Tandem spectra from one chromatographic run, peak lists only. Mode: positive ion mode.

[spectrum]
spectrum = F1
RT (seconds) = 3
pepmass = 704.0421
1) (212.9757,6)
2) (327.3737,5)
3) (602.0256,14)
4) (643.9017,7)
5) (644.0115,100)
6) (645.0108,15)

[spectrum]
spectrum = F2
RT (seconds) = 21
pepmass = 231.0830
1) (96.0778,18)
2) (114.0535,8)
3) (114.0901,10)
4) (116.0743,8)
5) (125.0165,4)
6) (127.0349,70)
7) (128.0365,6)
8) (142.0846,100)
9) (143.0888,24)
10) (229.1533,82)

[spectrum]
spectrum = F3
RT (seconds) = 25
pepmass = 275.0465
1) (103.0104,5)
2) (104.9906,8)
3) (115.0474,6)
4) (128.9791,5)
5) (143.0816,23)
6) (149.0163,100)
7) (150.0219,11)
8) (153.0436,5)

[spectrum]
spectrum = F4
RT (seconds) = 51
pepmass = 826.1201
1) (188.0694,45)
2) (189.0716,6)
3) (205.0973,10)
4) (622.0285,100)
5) (623.0312,14)
6) (644.0078,4)

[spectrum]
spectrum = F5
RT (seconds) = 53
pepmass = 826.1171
1) (188.0700,48)
2) (189.0750,4)
3) (205.0965,10)
4) (622.0300,100)
5) (623.0286,15)

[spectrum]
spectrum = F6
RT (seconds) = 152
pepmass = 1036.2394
1) (100.0741,18)
2) (100.1142,12)
3) (118.0844,7)
4) (144.1019,34)
5) (279.0842,4)
6) (621.9210,7)
7) (622.0304,100)
8) (623.0253,18)
9) (624.0427,6)
10) (799.1207,5)

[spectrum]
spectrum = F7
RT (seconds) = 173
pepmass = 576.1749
1) (165.0637,11)
2) (268.1417,10)
3) (294.1208,100)
4) (295.1199,10)
5) (349.1195,13)
6) (372.0960,46)
7) (373.1004,17)
8) (382.2203,11)
9) (389.1025,9)
10) (410.2140,52)

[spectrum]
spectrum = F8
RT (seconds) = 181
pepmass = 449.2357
1) (106.0658,5)
2) (133.0981,4)
3) (180.0851,5)
4) (281.0987,5)
5) (289.0694,5)
6) (391.1422,10)
7) (391.1935,100)
8) (392.1931,15)
9) (393.2006,6)
10) (449.2387,55)

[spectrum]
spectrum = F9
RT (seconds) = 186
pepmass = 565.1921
1) (120.0803,100)
2) (166.0831,30)
3) (223.1099,17)
4) (240.1341,29)
5) (311.0993,18)
6) (325.0971,21)
7) (463.1555,24)
8) (491.6539,17)
9) (492.1591,18)
10) (565.1924,44)

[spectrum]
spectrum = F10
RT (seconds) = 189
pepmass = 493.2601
1) (321.0219,6)
2) (435.1401,6)
3) (435.2190,100)
4) (436.2209,21)
5) (437.2181,5)
6) (493.2591,81)

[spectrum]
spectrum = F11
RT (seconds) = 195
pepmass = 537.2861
1) (270.0552,3)
2) (309.0285,3)
3) (479.2445,80)
4) (480.1799,3)
5) (480.2496,24)
6) (481.2430,3)
7) (537.2865,100)

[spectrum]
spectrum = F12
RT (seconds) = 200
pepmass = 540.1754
1) (106.0642,100)
2) (160.0419,48)
3) (173.0716,28)
4) (178.0855,42)
5) (200.0363,26)
6) (201.0651,54)
7) (223.1077,26)
8) (259.0716,61)
9) (264.0972,36)
10) (333.0891,90)

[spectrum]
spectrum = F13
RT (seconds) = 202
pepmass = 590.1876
1) (106.0634,29)
2) (271.0698,22)
3) (315.1392,25)
4) (333.0892,18)
5) (352.1252,96)
6) (353.1281,19)
7) (387.1617,19)
8) (430.1035,100)
9) (431.1060,21)
10) (468.2205,59)

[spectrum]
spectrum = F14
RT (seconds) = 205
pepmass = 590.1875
1) (106.0633,18)
2) (270.1173,22)
3) (271.0685,25)
4) (315.1414,22)
5) (352.1262,100)
6) (353.1284,23)
7) (387.1627,21)
8) (430.1047,92)
9) (431.1049,20)
10) (468.2208,52)

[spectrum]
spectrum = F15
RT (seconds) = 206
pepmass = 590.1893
1) (270.1205,17)
2) (271.0663,18)
3) (315.1398,16)
4) (352.1258,100)
5) (353.1271,24)
6) (387.1623,25)
7) (430.1021,67)
8) (431.1032,19)
9) (468.2223,48)
10) (469.2208,18)

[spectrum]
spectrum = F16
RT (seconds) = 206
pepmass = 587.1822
1) (106.0638,45)
2) (279.0615,20)
3) (315.1395,23)
4) (333.0903,25)
5) (349.1186,20)
6) (352.1263,100)
7) (387.1634,34)
8) (389.1107,26)
9) (430.1045,81)
10) (468.2218,63)

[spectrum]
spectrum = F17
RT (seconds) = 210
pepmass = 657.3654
1) (106.0650,4)
2) (133.0867,5)
3) (172.0763,5)
4) (187.0712,3)
5) (392.7493,3)
6) (508.1478,3)
7) (657.3678,100)

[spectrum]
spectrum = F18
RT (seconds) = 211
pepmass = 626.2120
1) (106.0627,22)
2) (160.0408,12)
3) (201.0621,9)
4) (259.0706,11)
5) (264.0864,8)
6) (333.0893,13)
7) (541.0074,14)
8) (622.0289,7)
9) (623.0324,100)
10) (624.0351,39)

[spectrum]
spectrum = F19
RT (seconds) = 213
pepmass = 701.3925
1) (133.0846,1)
2) (160.0424,1)
3) (315.0994,1)
4) (644.0101,3)
5) (701.3932,100)

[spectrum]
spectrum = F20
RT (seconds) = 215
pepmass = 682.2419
1) (120.0797,100)
2) (121.0825,14)
3) (169.0633,10)
4) (240.1370,21)
5) (289.1514,12)
6) (341.1014,11)
7) (552.1718,10)
8) (622.0388,19)
9) (649.1923,13)
10) (682.2389,32)

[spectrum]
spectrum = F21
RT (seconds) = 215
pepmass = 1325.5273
1) (244.0919,21)
2) (497.2001,28)
3) (611.2397,42)
4) (740.2824,100)
5) (741.2823,52)
6) (869.3251,53)
7) (870.3369,21)
8) (926.3476,47)
9) (927.3596,30)
10) (1073.4056,32)

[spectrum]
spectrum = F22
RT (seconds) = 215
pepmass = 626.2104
1) (106.0661,9)
2) (143.0822,5)
3) (201.0643,4)
4) (333.0891,7)
5) (478.9881,7)
6) (541.0071,12)
7) (559.0186,6)
8) (622.0315,7)
9) (623.0331,100)
10) (624.0334,40)

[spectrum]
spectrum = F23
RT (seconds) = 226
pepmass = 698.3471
1) (143.0796,100)
2) (155.0780,22)
3) (160.0412,46)
4) (310.1401,19)
5) (333.0865,56)
6) (367.2327,15)
7) (376.0930,28)
8) (439.1891,32)
9) (538.1553,20)
10) (538.2566,18)

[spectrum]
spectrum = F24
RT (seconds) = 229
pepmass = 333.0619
1) (212.0976,10)
2) (213.1007,30)
3) (226.0725,40)
4) (229.0950,14)
5) (240.0892,27)
6) (241.0960,100)
7) (242.0987,20)
8) (255.1097,21)
9) (257.1264,17)
10) (283.1073,23)

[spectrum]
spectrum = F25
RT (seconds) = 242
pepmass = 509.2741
1) (136.0751,1)
2) (147.1169,2)
3) (209.1448,1)
4) (271.1043,2)
5) (281.2285,1)
6) (295.2102,2)
7) (299.2305,1)
8) (321.0132,1)
9) (507.3124,12)
10) (509.2750,100)

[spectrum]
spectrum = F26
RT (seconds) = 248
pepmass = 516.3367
1) (89.0600,5)
2) (115.0476,9)
3) (133.0863,24)
4) (134.0893,6)
5) (143.0795,100)
6) (144.0786,6)
7) (156.0414,4)
8) (160.0419,11)
9) (184.0621,5)
10) (319.2478,5)

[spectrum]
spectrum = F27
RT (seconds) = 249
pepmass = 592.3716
1) (343.1640,100)
2) (344.1680,23)
3) (466.2324,6)
4) (467.2400,7)

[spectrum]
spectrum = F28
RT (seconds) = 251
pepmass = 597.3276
1) (144.0510,6)
2) (281.1071,5)
3) (283.1173,5)
4) (299.1371,11)
5) (313.1545,6)
6) (344.1600,4)
7) (470.2559,5)
8) (595.2147,5)
9) (595.3624,31)
10) (597.3258,100)

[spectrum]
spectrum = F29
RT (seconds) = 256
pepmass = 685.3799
1) (683.4072,1)
2) (685.3796,100)

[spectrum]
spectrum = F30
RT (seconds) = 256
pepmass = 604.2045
1) (223.0676,18)
2) (326.1444,9)
3) (328.1256,21)
4) (373.1472,37)
5) (445.1693,36)
6) (446.1702,7)
7) (494.2014,15)
8) (526.2269,100)
9) (527.2288,34)
10) (604.2016,18)

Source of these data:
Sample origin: Homo sapiens
Mass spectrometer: maXis
Material: plasma
Study: S aureus infection biomarkers
Tags: GNPS, Metabolomics, plasma, human
Accession: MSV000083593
